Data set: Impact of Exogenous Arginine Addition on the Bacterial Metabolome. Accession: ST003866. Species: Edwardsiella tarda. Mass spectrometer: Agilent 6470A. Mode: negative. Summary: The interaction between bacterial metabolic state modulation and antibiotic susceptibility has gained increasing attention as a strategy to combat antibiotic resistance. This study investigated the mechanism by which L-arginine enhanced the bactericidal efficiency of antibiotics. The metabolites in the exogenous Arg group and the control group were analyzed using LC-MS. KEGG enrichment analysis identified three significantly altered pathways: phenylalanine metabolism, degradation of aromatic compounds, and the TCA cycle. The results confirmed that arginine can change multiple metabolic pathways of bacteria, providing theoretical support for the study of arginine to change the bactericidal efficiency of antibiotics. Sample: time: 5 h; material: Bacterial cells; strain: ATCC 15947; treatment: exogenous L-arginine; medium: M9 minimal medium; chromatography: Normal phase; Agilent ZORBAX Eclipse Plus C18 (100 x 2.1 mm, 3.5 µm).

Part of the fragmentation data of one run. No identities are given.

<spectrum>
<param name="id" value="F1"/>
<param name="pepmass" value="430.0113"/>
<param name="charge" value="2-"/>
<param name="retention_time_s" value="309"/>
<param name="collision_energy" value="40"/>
<mz_values>78.958 230.854 781.064</mz_values>
<intensity_values>100 3 6</intensity_values>
</spectrum>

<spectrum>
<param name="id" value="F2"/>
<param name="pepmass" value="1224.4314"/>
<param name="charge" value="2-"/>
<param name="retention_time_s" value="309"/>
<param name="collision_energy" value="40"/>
<mz_values>177.016 214.071 216.051 221.006 280.043 300.072 449.176 688.219 887.264 1130.891 1131.380 1215.428 1215.918 1224.414</mz_values>
<intensity_values>2 10 2 3 8 2 2 6 2 4 3 2 2 100</intensity_values>
</spectrum>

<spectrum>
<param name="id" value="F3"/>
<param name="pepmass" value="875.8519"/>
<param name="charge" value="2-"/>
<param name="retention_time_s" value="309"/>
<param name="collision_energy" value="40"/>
<mz_values>124.038 127.050 128.034 142.049 143.081 202.071 371.154 405.149 548.207 660.263 858.305 866.838 875.848 920.369</mz_values>
<intensity_values>3 2 7 2 2 4 2 2 3 2 2 2 100 2</intensity_values>
</spectrum>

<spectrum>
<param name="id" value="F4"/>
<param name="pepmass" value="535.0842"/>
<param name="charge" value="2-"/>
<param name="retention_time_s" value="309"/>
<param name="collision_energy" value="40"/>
<mz_values>78.958 96.968 128.034 134.046 143.046 158.925 219.153 219.180 304.064 318.747 408.011 535.086 546.461 798.073</mz_values>
<intensity_values>100 11 14 9 5 17 15 20 5 5 6 31 5 5</intensity_values>
</spectrum>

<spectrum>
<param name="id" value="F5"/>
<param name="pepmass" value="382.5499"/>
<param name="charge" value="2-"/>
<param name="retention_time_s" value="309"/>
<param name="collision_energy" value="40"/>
<mz_values>71.013 78.958 96.969 115.003 133.423 134.046 158.925 206.068 215.350 220.916 382.552 438.796 639.366 686.149</mz_values>
<intensity_values>9 100 12 8 7 95 11 19 6 33 16 7 6 9</intensity_values>
</spectrum>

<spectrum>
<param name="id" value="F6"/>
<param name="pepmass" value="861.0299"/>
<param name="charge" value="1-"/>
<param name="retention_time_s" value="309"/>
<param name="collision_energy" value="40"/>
<mz_values>78.958 158.924 214.860 220.842 230.854 292.811 309.814 310.821 324.800 541.898 625.957 819.019 843.022 861.031</mz_values>
<intensity_values>39 14 16 18 32 51 33 83 100 20 20 16 16 38</intensity_values>
</spectrum>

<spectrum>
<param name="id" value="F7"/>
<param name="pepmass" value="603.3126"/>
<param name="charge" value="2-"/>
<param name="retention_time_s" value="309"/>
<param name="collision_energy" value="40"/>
<mz_values>88.039 116.070 127.050 128.034 143.118 220.690 232.109 237.136 471.200 581.299 581.800 593.747 594.246 698.278</mz_values>
<intensity_values>8 27 20 28 8 14 20 8 13 100 36 18 10 14</intensity_values>
</spectrum>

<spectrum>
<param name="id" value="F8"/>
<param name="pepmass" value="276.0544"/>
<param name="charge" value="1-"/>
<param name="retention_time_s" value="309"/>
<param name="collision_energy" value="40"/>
<mz_values>102.984 138.055 166.050 181.896 207.931 250.960 251.156 266.789 276.054</mz_values>
<intensity_values>37 53 100 50 33 30 30 32 66</intensity_values>
</spectrum>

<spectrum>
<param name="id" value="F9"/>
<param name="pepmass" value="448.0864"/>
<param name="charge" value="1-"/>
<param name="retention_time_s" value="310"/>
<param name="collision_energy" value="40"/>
<mz_values>78.958 96.968 197.133 204.052 211.001 221.184 221.211 448.087</mz_values>
<intensity_values>100 9 6 18 19 25 11 36</intensity_values>
</spectrum>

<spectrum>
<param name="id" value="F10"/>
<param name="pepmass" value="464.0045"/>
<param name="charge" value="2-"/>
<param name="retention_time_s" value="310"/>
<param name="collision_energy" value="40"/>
<mz_values>78.958 140.011 196.037 223.705 267.233 295.264</mz_values>
<intensity_values>15 3 8 4 100 3</intensity_values>
</spectrum>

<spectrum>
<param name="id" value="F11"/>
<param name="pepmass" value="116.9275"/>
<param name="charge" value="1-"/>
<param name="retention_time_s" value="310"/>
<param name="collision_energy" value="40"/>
<mz_values>73.028 99.925 100.925 116.928</mz_values>
<intensity_values>2 17 2 100</intensity_values>
</spectrum>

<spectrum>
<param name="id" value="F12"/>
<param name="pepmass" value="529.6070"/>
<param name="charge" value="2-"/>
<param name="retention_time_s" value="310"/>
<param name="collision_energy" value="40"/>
<mz_values>78.958 96.968 100.003 111.019 134.046 144.029 148.062 211.000 222.772 346.055 450.080 463.070 609.157 915.181</mz_values>
<intensity_values>100 19 68 48 55 49 35 18 7 13 6 9 7 30</intensity_values>
</spectrum>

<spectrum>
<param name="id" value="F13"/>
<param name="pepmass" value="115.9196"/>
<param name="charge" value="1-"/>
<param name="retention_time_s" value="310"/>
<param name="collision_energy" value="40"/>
<mz_values>73.028 99.925 115.920</mz_values>
<intensity_values>5 63 100</intensity_values>
</spectrum>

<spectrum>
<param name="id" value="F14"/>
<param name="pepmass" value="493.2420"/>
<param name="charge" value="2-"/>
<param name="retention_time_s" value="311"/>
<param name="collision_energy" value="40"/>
<mz_values>78.958 96.008 111.019 116.071 179.082 204.051 296.270 303.432 303.466 316.141 475.185 544.318 652.334 694.464</mz_values>
<intensity_values>82 46 54 37 35 32 42 38 45 100 57 31 42 32</intensity_values>
</spectrum>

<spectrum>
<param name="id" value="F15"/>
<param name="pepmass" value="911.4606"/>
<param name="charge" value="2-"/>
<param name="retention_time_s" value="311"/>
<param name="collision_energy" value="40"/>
<mz_values>127.050 128.035 180.114 184.072 198.089 224.104 237.099 242.114 255.109 450.168 472.220 902.457 902.954 911.469</mz_values>
<intensity_values>9 5 4 2 3 4 7 8 12 3 3 23 15 100</intensity_values>
</spectrum>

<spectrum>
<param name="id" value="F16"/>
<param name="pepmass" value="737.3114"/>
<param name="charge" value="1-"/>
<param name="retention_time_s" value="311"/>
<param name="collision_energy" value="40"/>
<mz_values>73.040 78.958 96.008 99.019 128.034 145.061 259.120 277.130 363.134 381.142 411.151 695.084 719.304 737.312</mz_values>
<intensity_values>17 27 26 17 23 37 16 22 13 22 16 17 22 100</intensity_values>
</spectrum>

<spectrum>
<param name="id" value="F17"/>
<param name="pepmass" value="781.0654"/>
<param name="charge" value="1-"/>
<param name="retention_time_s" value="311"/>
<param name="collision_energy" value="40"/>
<mz_values>78.958 102.104 134.046 214.860 230.854 245.842 247.858 248.866 256.873 271.858 284.904 479.946 564.006 781.061</mz_values>
<intensity_values>100 10 19 48 61 23 26 26 12 16 30 21 15 79</intensity_values>
</spectrum>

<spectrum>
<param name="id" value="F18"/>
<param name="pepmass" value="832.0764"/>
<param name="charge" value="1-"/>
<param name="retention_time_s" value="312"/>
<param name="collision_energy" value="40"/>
<mz_values>78.958 224.209 272.954 280.859 296.916 329.973 334.907 477.391 511.940 529.947 614.009 771.873 827.334 832.080</mz_values>
<intensity_values>45 27 14 38 13 12 13 12 14 17 16 12 14 100</intensity_values>
</spectrum>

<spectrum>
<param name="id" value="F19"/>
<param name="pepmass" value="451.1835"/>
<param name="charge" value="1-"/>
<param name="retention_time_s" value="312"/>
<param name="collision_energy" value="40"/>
<mz_values>78.958 90.923 97.013 111.082 128.034 146.045 221.092 221.808 276.344 278.115 402.479 407.196 451.186</mz_values>
<intensity_values>75 23 21 22 100 25 35 96 24 35 24 60 100</intensity_values>
</spectrum>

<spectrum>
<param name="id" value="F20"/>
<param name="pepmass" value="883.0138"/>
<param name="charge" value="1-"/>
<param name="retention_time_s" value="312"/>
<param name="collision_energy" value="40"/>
<mz_values>78.958 127.050 134.046 214.860 220.020 230.855 284.904 332.805 391.991 578.425 841.004</mz_values>
<intensity_values>63 21 21 21 100 22 24 29 40 18 41</intensity_values>
</spectrum>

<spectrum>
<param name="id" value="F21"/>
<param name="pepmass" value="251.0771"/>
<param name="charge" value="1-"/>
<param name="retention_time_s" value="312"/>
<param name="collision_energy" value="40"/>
<mz_values>88.039 92.994 99.004 113.022 145.061 147.006 167.012 178.993 182.988 200.066 210.982 224.778 224.801 230.987</mz_values>
<intensity_values>100 37 13 18 27 51 21 23 26 14 18 24 23 20</intensity_values>
</spectrum>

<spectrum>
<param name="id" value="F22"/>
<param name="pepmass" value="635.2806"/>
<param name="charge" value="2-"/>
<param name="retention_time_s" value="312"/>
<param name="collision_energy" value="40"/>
<mz_values>96.008 127.050 128.034 145.061 184.072 242.092 260.103 381.142 411.153 620.274 620.778 626.271 626.773 635.277</mz_values>
<intensity_values>5 10 6 12 5 3 4 8 8 12 5 11 7 100</intensity_values>
</spectrum>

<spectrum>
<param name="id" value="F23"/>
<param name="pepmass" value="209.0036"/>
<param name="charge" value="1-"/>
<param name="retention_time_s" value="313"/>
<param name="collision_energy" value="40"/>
<mz_values>68.994 92.994 104.995 121.029 125.001 139.003 142.992 143.012 145.007 165.017 168.991 180.989 188.998 209.006</mz_values>
<intensity_values>8 48 52 17 57 8 13 10 100 11 10 14 24 53</intensity_values>
</spectrum>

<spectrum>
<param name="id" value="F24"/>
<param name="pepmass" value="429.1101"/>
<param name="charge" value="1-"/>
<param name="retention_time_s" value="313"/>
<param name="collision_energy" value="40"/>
<mz_values>78.958 96.968 357.089 429.110</mz_values>
<intensity_values>100 8 4 16</intensity_values>
</spectrum>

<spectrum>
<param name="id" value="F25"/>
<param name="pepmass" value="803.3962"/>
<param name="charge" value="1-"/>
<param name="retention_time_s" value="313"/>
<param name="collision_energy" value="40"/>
<mz_values>78.958 82.028 113.034 127.051 128.034 141.066 165.053 185.056 198.123 288.098 352.198 354.148 370.211 803.400</mz_values>
<intensity_values>13 17 10 59 96 54 9 51 10 11 16 9 14 100</intensity_values>
</spectrum>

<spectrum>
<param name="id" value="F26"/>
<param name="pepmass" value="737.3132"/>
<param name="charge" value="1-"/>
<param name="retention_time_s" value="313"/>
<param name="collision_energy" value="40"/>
<mz_values>56.000 78.958 96.008 127.050 145.060 165.100 218.760 218.786 277.129 381.142 411.153 701.955 719.292 737.303</mz_values>
<intensity_values>20 100 41 34 44 23 63 86 19 25 25 19 25 96</intensity_values>
</spectrum>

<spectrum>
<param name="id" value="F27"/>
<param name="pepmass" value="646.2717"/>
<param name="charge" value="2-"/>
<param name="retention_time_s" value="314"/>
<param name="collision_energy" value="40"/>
<mz_values>96.008 98.023 127.050 128.034 167.045 221.551 616.263 616.760 622.262 628.265 631.266 631.768 637.269 646.274</mz_values>
<intensity_values>30 21 44 55 21 42 33 24 25 31 56 29 48 100</intensity_values>
</spectrum>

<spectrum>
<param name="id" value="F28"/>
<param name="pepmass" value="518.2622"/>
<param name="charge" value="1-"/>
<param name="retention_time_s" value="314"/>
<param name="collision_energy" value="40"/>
<mz_values>78.958 127.050 128.034 134.045 164.071 198.125 216.003 220.193 275.103 293.114 300.975 401.451 485.742 518.261</mz_values>
<intensity_values>59 61 72 17 22 14 13 74 100 17 12 12 12 39</intensity_values>
</spectrum>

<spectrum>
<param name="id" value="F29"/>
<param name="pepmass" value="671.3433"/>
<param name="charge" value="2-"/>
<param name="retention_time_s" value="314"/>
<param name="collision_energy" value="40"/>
<mz_values>96.008 98.024 113.035 127.050 128.035 130.087 221.066 221.091 649.330 653.826 662.340 662.840 671.339 814.231</mz_values>
<intensity_values>13 6 7 15 6 5 7 13 5 10 24 11 100 4</intensity_values>
</spectrum>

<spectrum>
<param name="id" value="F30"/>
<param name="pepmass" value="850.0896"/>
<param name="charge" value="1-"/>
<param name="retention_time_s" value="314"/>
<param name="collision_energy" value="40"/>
<mz_values>78.958 131.082 164.097 183.073 220.153 220.179 280.862 343.178 378.994 402.784 614.008 832.077 843.887</mz_values>
<intensity_values>35 15 15 13 69 24 34 15 14 14 20 100 17</intensity_values>
</spectrum>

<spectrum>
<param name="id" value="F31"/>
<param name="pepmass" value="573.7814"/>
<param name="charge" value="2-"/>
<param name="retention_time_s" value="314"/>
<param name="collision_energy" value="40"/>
<mz_values>88.039 96.008 128.034 217.098 221.468 238.119 291.147 321.158 327.167 424.185 564.776 565.277 573.782 705.378</mz_values>
<intensity_values>36 27 21 33 20 24 14 14 18 24 97 47 100 11</intensity_values>
</spectrum>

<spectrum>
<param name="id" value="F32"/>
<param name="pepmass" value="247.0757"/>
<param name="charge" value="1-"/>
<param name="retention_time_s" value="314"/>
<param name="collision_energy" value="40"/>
<mz_values>88.039 92.995 94.994 116.928 127.086 142.993 158.027 163.000 178.992 179.035 198.982 206.987 226.995 247.076</mz_values>
<intensity_values>74 13 23 30 16 21 26 34 18 36 22 13 15 100</intensity_values>
</spectrum>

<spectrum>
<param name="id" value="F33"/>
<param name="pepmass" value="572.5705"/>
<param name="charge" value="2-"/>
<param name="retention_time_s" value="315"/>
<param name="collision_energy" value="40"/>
<mz_values>88.039 96.008 96.968 127.050 128.034 204.052 217.650 217.675 303.431 482.782 542.308 563.743 572.572 1045.960</mz_values>
<intensity_values>10 10 18 20 17 12 96 13 10 10 10 11 100 10</intensity_values>
</spectrum>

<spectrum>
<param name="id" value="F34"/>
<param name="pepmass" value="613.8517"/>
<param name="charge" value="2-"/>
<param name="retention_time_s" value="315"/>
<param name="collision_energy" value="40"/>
<mz_values>88.039 127.050 128.034 130.086 186.124 209.093 221.549 257.199 298.141 496.286 591.338 591.838 592.340 613.857</mz_values>
<intensity_values>17 39 19 49 11 14 34 11 10 11 100 45 11 49</intensity_values>
</spectrum>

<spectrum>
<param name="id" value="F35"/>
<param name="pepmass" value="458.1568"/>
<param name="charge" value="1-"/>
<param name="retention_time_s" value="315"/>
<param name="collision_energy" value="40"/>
<mz_values>78.958 95.010 119.049 134.046 180.066 221.193 224.768 370.446 423.118 440.148 458.156</mz_values>
<intensity_values>34 19 65 24 45 100 24 22 82 72 30</intensity_values>
</spectrum>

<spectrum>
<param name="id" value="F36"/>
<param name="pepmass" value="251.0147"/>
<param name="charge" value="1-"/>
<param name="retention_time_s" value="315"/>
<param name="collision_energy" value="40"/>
<mz_values>70.897 88.039 90.047 92.995 96.959 113.023 116.994 126.999 147.006 167.011 178.993 182.987 224.798 230.987</mz_values>
<intensity_values>34 73 33 53 73 37 47 71 100 61 62 67 63 46</intensity_values>
</spectrum>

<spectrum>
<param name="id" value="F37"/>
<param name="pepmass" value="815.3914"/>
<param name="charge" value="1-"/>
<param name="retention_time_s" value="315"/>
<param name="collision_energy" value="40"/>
<mz_values>66.033 88.039 124.842 127.050 128.034 248.081 274.061 290.118 396.224 605.061 650.268 662.928 815.395</mz_values>
<intensity_values>16 20 22 49 18 18 20 17 51 17 18 17 100</intensity_values>
</spectrum>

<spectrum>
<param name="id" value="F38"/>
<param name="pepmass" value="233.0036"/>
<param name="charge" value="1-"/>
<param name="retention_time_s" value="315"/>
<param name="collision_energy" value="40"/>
<mz_values>116.995 120.989 136.931 144.989 162.041 164.926 164.998 166.992 190.072 192.991 212.997 213.018 222.976 233.004</mz_values>
<intensity_values>12 10 11 19 31 23 10 9 49 20 33 11 26 100</intensity_values>
</spectrum>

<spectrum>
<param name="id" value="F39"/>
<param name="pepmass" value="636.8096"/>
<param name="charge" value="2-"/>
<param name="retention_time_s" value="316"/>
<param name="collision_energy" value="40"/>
<mz_values>88.039 96.008 127.050 195.077 218.669 218.695 282.193 300.205 605.290 614.293 627.294 627.802 628.299 636.808</mz_values>
<intensity_values>18 16 16 12 19 12 31 16 14 13 13 41 23 100</intensity_values>
</spectrum>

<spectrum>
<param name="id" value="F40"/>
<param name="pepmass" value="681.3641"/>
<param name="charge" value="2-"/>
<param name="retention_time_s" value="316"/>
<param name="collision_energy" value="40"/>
<mz_values>96.007 113.034 127.050 128.034 167.081 208.109 221.433 225.135 226.119 243.146 336.204 405.175 658.807 671.838</mz_values>
<intensity_values>100 61 67 66 43 61 70 83 64 55 46 91 46 78</intensity_values>
</spectrum>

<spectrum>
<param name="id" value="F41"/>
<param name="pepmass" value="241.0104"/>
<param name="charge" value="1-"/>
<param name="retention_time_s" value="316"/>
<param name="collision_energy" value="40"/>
<mz_values>68.994 92.994 110.974 130.991 150.914 154.991 157.009 158.986 177.015 184.912 196.984 220.984 221.006 241.014</mz_values>
<intensity_values>53 14 18 36 16 36 34 18 17 26 100 28 16 61</intensity_values>
</spectrum>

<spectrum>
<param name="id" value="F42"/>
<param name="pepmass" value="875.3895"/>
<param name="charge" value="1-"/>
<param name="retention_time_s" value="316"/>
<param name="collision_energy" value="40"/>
<mz_values>78.958 93.045 96.008 98.023 99.018 110.023 113.034 130.086 143.117 226.117 399.175 790.832 813.360 857.390</mz_values>
<intensity_values>44 45 75 33 33 37 63 36 45 35 36 35 93 100</intensity_values>
</spectrum>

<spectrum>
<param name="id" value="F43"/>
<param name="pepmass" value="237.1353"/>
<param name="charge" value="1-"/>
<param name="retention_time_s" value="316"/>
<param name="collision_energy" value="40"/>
<mz_values>80.049 87.924 103.919 104.994 113.023 132.989 151.000 152.996 173.003 177.060 195.113 205.056 216.992 237.136</mz_values>
<intensity_values>100 5 11 17 6 33 6 34 18 5 14 17 7 28</intensity_values>
</spectrum>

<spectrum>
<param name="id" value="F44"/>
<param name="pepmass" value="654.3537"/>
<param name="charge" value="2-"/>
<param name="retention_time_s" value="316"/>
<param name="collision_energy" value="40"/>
<mz_values>127.050 130.061 131.081 173.103 218.410 218.436 565.312 565.810 580.315 580.817 586.316 595.319 595.823 610.328</mz_values>
<intensity_values>33 18 46 20 19 57 49 16 77 45 24 100 39 26</intensity_values>
</spectrum>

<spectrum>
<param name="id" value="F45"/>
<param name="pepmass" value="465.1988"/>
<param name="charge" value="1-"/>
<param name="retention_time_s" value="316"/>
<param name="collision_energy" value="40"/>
<mz_values>78.958 81.874 98.023 124.076 134.046 222.784 246.085 261.112 267.098 267.232 268.236 447.189 465.201</mz_values>
<intensity_values>78 9 17 11 21 10 10 10 37 39 100 58 28</intensity_values>
</spectrum>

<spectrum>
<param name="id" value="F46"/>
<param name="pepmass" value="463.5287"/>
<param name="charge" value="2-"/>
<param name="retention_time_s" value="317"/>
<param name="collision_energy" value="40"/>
<mz_values>67.522 78.958 85.112 104.821 126.560 163.932 218.604 218.631 267.233 295.262 391.988 394.531 904.410 904.632</mz_values>
<intensity_values>4 50 4 4 4 4 11 29 100 30 5 4 4 5</intensity_values>
</spectrum>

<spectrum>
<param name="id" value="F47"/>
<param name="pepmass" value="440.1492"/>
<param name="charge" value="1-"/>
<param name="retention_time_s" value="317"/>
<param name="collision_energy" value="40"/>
<mz_values>78.958 119.049 180.066 235.927 317.086 391.306 422.138 440.145</mz_values>
<intensity_values>62 21 29 25 21 18 36 100</intensity_values>
</spectrum>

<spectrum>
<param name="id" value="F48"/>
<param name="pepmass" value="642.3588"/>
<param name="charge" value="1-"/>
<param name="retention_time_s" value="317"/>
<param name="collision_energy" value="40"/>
<mz_values>60.942 78.958 96.008 96.968 98.024 108.906 113.035 116.071 127.051 128.034 217.100 607.326 624.346 642.362</mz_values>
<intensity_values>9 14 14 11 13 11 13 27 12 12 9 22 28 100</intensity_values>
</spectrum>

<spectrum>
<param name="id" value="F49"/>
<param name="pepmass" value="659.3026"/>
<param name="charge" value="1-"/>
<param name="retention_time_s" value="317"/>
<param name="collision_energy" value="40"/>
<mz_values>78.958 88.039 96.008 98.024 111.918 113.035 127.050 128.034 155.081 159.078 345.792 383.193 489.214</mz_values>
<intensity_values>23 100 34 24 23 26 93 80 31 23 21 47 22</intensity_values>
</spectrum>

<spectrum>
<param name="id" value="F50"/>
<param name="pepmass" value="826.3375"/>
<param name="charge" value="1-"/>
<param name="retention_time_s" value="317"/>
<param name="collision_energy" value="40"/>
<mz_values>75.929 78.958 93.044 96.968 128.035 224.783 224.806 292.092 346.054 451.144 479.097 720.264 764.299 826.339</mz_values>
<intensity_values>26 100 33 64 26 36 37 28 28 26 30 33 55 56</intensity_values>
</spectrum>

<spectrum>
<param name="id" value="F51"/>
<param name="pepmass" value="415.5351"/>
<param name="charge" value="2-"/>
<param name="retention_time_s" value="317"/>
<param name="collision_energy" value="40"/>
<mz_values>78.958 134.046 394.528 710.103 752.110</mz_values>
<intensity_values>100 6 4 5 7</intensity_values>
</spectrum>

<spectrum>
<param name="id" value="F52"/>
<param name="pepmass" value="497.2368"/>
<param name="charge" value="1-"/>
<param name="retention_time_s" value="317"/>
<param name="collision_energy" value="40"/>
<mz_values>78.958 88.039 96.968 127.050 162.044 180.077 198.088 199.000 213.017 213.071 283.084 297.100 403.461 497.232</mz_values>
<intensity_values>73 20 100 30 7 22 14 13 15 6 8 13 6 76</intensity_values>
</spectrum>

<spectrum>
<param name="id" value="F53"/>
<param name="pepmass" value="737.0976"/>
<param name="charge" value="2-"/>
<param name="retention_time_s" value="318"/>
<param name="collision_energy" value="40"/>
<mz_values>116.070 127.050 128.034 134.046 158.924 184.071 220.539 220.565 464.223 705.837 714.842 727.854 728.830 737.097</mz_values>
<intensity_values>5 8 6 9 6 4 9 5 4 5 6 8 22 100</intensity_values>
</spectrum>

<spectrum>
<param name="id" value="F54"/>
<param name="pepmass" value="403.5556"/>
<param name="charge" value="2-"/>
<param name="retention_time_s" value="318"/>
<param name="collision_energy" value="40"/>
<mz_values>78.958 88.039 96.968 116.049 124.039 134.046 141.065 158.923 167.045 185.055 256.093 267.234 385.150 403.554</mz_values>
<intensity_values>100 42 10 14 23 31 13 10 17 13 12 18 18 12</intensity_values>
</spectrum>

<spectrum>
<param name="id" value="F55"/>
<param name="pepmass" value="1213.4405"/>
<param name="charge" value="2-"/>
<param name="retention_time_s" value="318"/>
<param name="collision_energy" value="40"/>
<mz_values>186.076 198.040 214.071 215.074 216.050 218.273 258.062 300.073 303.348 318.083 1113.906 1114.408 1119.896 1213.437</mz_values>
<intensity_values>2 2 23 1 6 6 2 4 1 1 2 2 2 100</intensity_values>
</spectrum>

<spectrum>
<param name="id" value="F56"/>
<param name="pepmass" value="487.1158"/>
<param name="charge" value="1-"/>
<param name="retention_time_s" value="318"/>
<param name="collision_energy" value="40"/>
<mz_values>78.958 96.968 128.034 357.089 369.089 487.115</mz_values>
<intensity_values>100 16 5 34 14 37</intensity_values>
</spectrum>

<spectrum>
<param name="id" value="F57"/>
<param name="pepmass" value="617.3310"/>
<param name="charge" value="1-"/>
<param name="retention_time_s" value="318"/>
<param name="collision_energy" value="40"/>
<mz_values>109.039 116.070 118.065 127.050 128.034 170.096 202.122 214.087 257.093 263.140 275.104 374.172 392.182 617.332</mz_values>
<intensity_values>8 41 8 40 11 8 6 58 24 8 7 58 22 100</intensity_values>
</spectrum>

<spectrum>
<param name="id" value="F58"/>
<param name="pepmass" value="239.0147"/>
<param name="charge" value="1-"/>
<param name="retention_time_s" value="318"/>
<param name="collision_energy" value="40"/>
<mz_values>102.956 114.999 127.076 135.005 155.013 171.011 175.018 181.049 181.897 183.912 195.026 198.984 224.793 239.017</mz_values>
<intensity_values>13 15 9 25 14 100 15 24 17 29 7 11 9 37</intensity_values>
</spectrum>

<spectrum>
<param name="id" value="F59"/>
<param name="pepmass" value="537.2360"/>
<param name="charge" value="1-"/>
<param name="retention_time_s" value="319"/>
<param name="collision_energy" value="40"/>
<mz_values>65.888 78.958 91.891 96.008 113.071 119.049 125.035 128.034 153.066 233.128 259.110 279.888 519.233 537.234</mz_values>
<intensity_values>3 11 4 5 27 8 4 5 23 36 7 4 5 100</intensity_values>
</spectrum>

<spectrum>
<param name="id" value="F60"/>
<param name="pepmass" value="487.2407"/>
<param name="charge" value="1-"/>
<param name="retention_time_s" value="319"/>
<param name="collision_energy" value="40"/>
<mz_values>78.958 96.968 117.018 128.034 357.089 369.089 487.237</mz_values>
<intensity_values>100 18 4 6 35 15 10</intensity_values>
</spectrum>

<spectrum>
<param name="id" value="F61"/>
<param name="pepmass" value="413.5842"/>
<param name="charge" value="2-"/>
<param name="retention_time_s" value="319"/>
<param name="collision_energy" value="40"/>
<mz_values>78.958 96.969 134.045 158.924 168.029 220.747 226.118 241.073 280.035 346.056 395.161 413.585 419.159 481.114</mz_values>
<intensity_values>100 28 6 8 6 14 8 12 9 14 5 53 6 10</intensity_values>
</spectrum>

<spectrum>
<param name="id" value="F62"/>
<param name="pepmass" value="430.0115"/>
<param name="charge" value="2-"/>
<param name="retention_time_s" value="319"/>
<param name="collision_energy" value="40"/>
<mz_values>78.958 230.855 781.064</mz_values>
<intensity_values>100 4 7</intensity_values>
</spectrum>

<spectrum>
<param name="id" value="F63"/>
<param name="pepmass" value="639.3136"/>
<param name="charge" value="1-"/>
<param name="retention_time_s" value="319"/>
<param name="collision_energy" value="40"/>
<mz_values>78.958 116.070 127.050 128.034 144.113 149.032 167.043 193.023 218.948 219.074 224.142 264.097 396.156 639.307</mz_values>
<intensity_values>21 20 11 18 8 9 25 8 58 13 11 17 32 100</intensity_values>
</spectrum>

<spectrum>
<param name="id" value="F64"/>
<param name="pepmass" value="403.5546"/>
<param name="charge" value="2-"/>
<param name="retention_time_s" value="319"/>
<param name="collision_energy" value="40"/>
<mz_values>78.958 88.039 116.049 124.039 134.046 141.066 167.045 185.056 212.104 219.307 256.094 267.234 314.114 385.151</mz_values>
<intensity_values>100 78 25 53 14 28 40 26 16 17 30 19 14 50</intensity_values>
</spectrum>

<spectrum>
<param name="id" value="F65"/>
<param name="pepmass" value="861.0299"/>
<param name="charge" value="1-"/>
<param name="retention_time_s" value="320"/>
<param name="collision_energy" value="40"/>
<mz_values>78.958 158.924 214.860 230.855 247.857 292.811 309.814 310.821 324.800 541.906 625.962 819.022 843.028 861.033</mz_values>
<intensity_values>35 10 14 20 11 34 26 77 100 10 13 11 18 38</intensity_values>
</spectrum>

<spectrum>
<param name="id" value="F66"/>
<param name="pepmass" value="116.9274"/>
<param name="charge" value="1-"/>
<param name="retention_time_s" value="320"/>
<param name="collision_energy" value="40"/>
<mz_values>73.028 99.925 100.925 116.928</mz_values>
<intensity_values>1 16 2 100</intensity_values>
</spectrum>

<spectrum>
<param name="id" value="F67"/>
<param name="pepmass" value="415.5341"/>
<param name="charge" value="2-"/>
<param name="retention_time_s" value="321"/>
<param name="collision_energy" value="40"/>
<mz_values>74.023 78.958 88.039 128.034 134.046 218.423 218.449 394.531 397.211 710.105 752.115</mz_values>
<intensity_values>3 100 4 10 5 16 6 5 3 5 6</intensity_values>
</spectrum>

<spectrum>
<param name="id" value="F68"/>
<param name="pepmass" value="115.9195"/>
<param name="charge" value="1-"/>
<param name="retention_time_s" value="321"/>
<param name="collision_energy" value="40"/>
<mz_values>99.925 115.920</mz_values>
<intensity_values>57 100</intensity_values>
</spectrum>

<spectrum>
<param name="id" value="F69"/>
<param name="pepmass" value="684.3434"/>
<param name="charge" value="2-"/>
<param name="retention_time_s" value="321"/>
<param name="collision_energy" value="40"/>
<mz_values>98.023 127.050 128.034 130.086 166.062 169.097 184.072 249.134 256.202 276.098 545.771 546.272 560.274 684.346</mz_values>
<intensity_values>4 7 4 13 5 4 13 5 4 4 16 6 8 100</intensity_values>
</spectrum>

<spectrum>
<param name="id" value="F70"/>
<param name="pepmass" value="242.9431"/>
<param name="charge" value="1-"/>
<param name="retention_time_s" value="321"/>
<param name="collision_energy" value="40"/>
<mz_values>68.994 78.999 87.007 118.965 128.995 130.992 135.005 146.960 174.955 175.000 182.988 199.000 222.980 223.002</mz_values>
<intensity_values>9 6 5 18 51 6 7 77 100 6 6 15 9 9</intensity_values>
</spectrum>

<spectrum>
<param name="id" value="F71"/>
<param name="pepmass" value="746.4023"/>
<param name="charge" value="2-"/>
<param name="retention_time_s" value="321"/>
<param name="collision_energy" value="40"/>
<mz_values>127.050 128.034 130.086 217.655 232.109 252.145 701.875 702.377 708.882 723.886 724.387 724.890 729.320 746.403</mz_values>
<intensity_values>12 26 23 12 22 10 38 16 13 100 81 29 13 73</intensity_values>
</spectrum>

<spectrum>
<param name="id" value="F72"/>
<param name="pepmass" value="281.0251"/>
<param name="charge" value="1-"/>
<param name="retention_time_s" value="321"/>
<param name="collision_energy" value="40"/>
<mz_values>92.049 113.020 128.995 132.989 133.026 152.996 157.009 176.996 177.015 179.012 197.003 217.030 218.192 218.219</mz_values>
<intensity_values>100 20 27 31 23 28 47 32 26 27 30 24 70 42</intensity_values>
</spectrum>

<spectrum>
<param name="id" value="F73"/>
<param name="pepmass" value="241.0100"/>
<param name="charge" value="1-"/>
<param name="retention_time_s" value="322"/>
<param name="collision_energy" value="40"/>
<mz_values>68.995 92.995 116.995 130.991 137.001 154.992 157.008 177.015 180.991 192.991 196.983 200.998 220.984 221.005</mz_values>
<intensity_values>38 18 22 34 35 52 41 17 11 15 100 10 42 11</intensity_values>
</spectrum>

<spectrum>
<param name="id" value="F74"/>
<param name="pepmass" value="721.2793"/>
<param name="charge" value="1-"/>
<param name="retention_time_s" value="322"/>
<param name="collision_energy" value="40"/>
<mz_values>95.024 96.008 98.023 109.849 127.050 128.034 149.033 237.135 241.092 334.138 352.150 449.165 691.270 703.330</mz_values>
<intensity_values>10 20 13 10 21 21 10 13 14 100 16 35 12 10</intensity_values>
</spectrum>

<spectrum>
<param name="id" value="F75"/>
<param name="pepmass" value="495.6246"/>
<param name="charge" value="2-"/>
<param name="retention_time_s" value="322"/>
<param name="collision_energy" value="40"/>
<mz_values>78.958 96.968 107.035 134.046 202.109 211.000 220.366 267.233 495.625 663.208 857.211</mz_values>
<intensity_values>23 15 4 100 9 6 5 10 15 5 4</intensity_values>
</spectrum>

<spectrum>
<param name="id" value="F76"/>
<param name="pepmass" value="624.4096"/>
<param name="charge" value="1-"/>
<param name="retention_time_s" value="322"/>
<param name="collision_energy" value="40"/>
<mz_values>96.008 98.023 113.071 116.070 129.102 167.081 171.149 226.156 297.193 299.245 348.203 366.216 580.310 624.411</mz_values>
<intensity_values>15 18 6 62 9 6 14 9 13 17 6 6 41 100</intensity_values>
</spectrum>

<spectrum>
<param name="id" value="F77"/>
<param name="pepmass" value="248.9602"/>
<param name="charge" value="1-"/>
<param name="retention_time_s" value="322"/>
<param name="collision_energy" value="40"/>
<mz_values>101.019 112.984 116.994 118.993 123.031 134.046 138.055 145.009 164.996 165.015 178.995 180.991 185.022 228.991</mz_values>
<intensity_values>10 59 10 6 9 100 42 10 11 7 8 8 9 11</intensity_values>
</spectrum>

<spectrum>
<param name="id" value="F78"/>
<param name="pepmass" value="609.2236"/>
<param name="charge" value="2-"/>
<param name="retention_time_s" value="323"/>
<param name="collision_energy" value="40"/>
<mz_values>95.024 96.008 113.034 127.050 128.034 169.072 184.072 293.126 430.166 447.190 591.241 600.218 600.720 609.224</mz_values>
<intensity_values>19 15 23 9 9 18 12 16 10 16 33 54 20 100</intensity_values>
</spectrum>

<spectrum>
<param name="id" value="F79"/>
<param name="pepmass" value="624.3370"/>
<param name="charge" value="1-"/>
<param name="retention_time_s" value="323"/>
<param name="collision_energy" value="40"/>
<mz_values>96.008 98.024 113.071 116.070 129.102 155.081 171.149 215.139 226.156 297.192 299.245 348.202 366.214 580.310</mz_values>
<intensity_values>29 37 10 100 10 11 25 10 16 19 24 11 13 77</intensity_values>
</spectrum>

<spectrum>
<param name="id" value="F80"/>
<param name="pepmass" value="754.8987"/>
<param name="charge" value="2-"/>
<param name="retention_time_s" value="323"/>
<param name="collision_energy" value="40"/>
<mz_values>113.071 127.050 165.103 208.108 208.143 219.087 226.119 354.216 390.217 437.253 454.279 746.392 754.901 756.406</mz_values>
<intensity_values>6 5 5 13 5 7 17 7 4 4 9 5 100 6</intensity_values>
</spectrum>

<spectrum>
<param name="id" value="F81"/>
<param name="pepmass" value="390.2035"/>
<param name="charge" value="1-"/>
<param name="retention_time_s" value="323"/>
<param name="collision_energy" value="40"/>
<mz_values>78.958 113.071 114.055 119.049 128.034 129.102 163.039 171.005 180.065 209.128 220.084 233.129 373.141 390.208</mz_values>
<intensity_values>100 21 7 11 15 7 8 73 21 6 30 37 9 99</intensity_values>
</spectrum>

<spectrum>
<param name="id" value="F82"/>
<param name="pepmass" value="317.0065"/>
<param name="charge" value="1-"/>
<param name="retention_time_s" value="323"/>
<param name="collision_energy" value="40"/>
<mz_values>112.984 128.994 144.989 149.001 164.996 169.007 192.991 212.998 214.993 233.004 253.012 255.114 284.974 317.008</mz_values>
<intensity_values>100 22 15 40 19 33 20 19 20 14 14 21 18 28</intensity_values>
</spectrum>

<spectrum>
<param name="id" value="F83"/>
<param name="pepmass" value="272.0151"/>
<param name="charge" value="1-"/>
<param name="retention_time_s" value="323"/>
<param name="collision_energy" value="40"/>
<mz_values>92.994 136.039 137.047 138.055 181.897 183.912 204.027 208.983 228.024 272.015</mz_values>
<intensity_values>11 22 18 4 4 8 100 4 3 16</intensity_values>
</spectrum>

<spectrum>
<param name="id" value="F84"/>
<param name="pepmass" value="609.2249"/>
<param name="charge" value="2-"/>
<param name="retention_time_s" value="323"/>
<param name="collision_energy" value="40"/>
<mz_values>95.024 96.008 113.034 128.034 130.061 169.072 187.083 218.852 293.125 447.188 591.242 600.217 600.715 609.222</mz_values>
<intensity_values>20 17 20 13 14 14 12 19 13 16 38 60 25 100</intensity_values>
</spectrum>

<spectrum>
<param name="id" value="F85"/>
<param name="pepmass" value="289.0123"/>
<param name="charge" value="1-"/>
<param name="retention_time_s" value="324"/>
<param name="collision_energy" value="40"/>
<mz_values>111.005 116.995 128.996 137.002 154.993 161.023 164.997 185.004 204.990 205.011 221.045 225.017 270.922 289.016</mz_values>
<intensity_values>25 32 48 39 25 30 64 31 21 25 18 33 22 100</intensity_values>
</spectrum>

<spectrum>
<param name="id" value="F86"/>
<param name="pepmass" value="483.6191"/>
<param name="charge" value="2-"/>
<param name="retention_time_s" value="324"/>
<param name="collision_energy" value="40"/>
<mz_values>78.958 96.968 110.035 111.019 128.034 130.086 134.046 202.110 211.001 218.275 218.310 224.794 255.234 483.619</mz_values>
<intensity_values>56 25 67 21 11 23 100 12 17 17 11 17 11 63</intensity_values>
</spectrum>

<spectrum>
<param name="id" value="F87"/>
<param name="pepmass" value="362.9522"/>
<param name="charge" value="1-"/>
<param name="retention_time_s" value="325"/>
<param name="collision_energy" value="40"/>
<mz_values>108.044 123.031 136.076 138.055 182.045 227.082 242.106 257.129 270.922 272.902 344.940 345.109 346.919 362.951</mz_values>
<intensity_values>6 8 16 44 4 14 18 100 18 4 21 25 23 25</intensity_values>
</spectrum>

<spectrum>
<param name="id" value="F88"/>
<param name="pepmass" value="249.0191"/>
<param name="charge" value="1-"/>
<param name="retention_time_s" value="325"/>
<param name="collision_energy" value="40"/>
<mz_values>81.013 101.020 112.984 116.994 128.996 134.046 136.984 138.055 145.010 164.997 165.014 217.804 217.831 228.991</mz_values>
<intensity_values>13 14 100 14 12 51 12 45 14 16 15 22 17 20</intensity_values>
</spectrum>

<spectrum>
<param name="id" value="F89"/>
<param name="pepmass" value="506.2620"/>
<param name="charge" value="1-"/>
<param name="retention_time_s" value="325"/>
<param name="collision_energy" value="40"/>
<mz_values>74.023 78.958 82.029 113.034 126.019 127.050 129.102 222.967 259.144 323.122 399.670 462.234 470.706 506.257</mz_values>
<intensity_values>32 16 13 11 15 27 28 29 14 10 10 71 9 100</intensity_values>
</spectrum>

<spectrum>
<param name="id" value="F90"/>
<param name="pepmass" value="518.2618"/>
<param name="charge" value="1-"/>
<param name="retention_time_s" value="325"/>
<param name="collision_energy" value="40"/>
<mz_values>88.039 113.071 130.086 153.065 157.133 169.096 170.093 183.113 201.124 214.155 276.135 311.208 355.197 518.261</mz_values>
<intensity_values>42 11 2 3 6 3 23 2 8 6 25 7 4 100</intensity_values>
</spectrum>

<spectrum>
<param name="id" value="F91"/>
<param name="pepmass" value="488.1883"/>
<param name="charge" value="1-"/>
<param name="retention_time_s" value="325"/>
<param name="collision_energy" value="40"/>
<mz_values>78.958 124.039 128.034 134.046 142.050 274.094 398.228 456.164 488.183</mz_values>
<intensity_values>9 11 100 5 5 7 5 4 28</intensity_values>
</spectrum>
